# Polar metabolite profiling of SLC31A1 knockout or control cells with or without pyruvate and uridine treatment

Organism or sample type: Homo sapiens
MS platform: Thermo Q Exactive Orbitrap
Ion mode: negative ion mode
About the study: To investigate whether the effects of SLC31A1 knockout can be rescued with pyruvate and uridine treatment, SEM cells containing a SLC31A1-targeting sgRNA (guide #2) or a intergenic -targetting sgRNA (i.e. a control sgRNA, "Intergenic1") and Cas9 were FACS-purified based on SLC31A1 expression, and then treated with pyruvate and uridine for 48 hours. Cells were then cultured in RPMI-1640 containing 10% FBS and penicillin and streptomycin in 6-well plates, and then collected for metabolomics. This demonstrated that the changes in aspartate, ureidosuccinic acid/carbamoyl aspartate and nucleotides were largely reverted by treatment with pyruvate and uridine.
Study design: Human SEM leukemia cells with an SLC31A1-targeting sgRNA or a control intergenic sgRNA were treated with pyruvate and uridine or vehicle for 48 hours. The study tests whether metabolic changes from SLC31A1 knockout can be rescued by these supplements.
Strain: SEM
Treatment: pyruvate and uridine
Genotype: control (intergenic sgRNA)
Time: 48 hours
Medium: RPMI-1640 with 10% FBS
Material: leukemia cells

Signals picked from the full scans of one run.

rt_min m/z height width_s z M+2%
6.89 203.020 2.2e5 19 - -
6.89 362.042 2.1e5 6 - -
6.89 417.069 2.0e5 18 - -
6.89 288.975 2.0e5 7 - -
6.89 359.062 1.8e5 21 - -
6.89 217.053 1.6e5 7 - -
6.89 256.046 1.5e5 22 - -
6.89 271.057 1.5e5 7 - -
6.89 232.006 9.6e4 16 - -
6.89 91.249 9.3e4 9 - -
6.91 368.983 8.8e4 10 - -
6.91 161.009 1.1e6 22 - -
6.91 275.021 8.6e5 10 - -
6.91 245.030 3.5e5 24 - -
6.91 291.008 3.0e5 20 - -
6.91 304.067 2.9e5 19 - -
6.91 169.062 2.7e5 18 - -
6.91 289.056 2.7e5 20 - -
6.91 274.025 2.6e5 9 - -
6.91 201.982 2.2e5 16 - -
6.91 431.094 2.0e5 20 - -
6.91 103.040 1.9e5 22 - -
6.91 274.057 1.9e5 22 - -
6.91 174.041 1.7e5 21 - -
6.91 139.005 1.6e5 6 - -
6.91 143.108 1.4e5 6 - -
6.91 274.481 1.2e5 6 - -
6.91 322.981 1.0e5 7 - -
6.91 537.008 7.8e4 4 - -
6.93 277.009 2.2e5 24 - -
6.93 493.064 2.1e5 17 - -
6.93 423.058 2.1e5 24 - -
6.94 390.037 1.5e6 9 - -
6.94 289.029 1.2e6 15 1 -
6.94 426.937 9.7e5 3 - -
6.94 116.072 9.5e5 15 - -
6.94 275.041 8.5e5 21 - -
6.94 318.052 5.3e5 9 - -
6.94 217.020 5.1e5 36 - -
6.94 409.044 3.9e5 11 - -
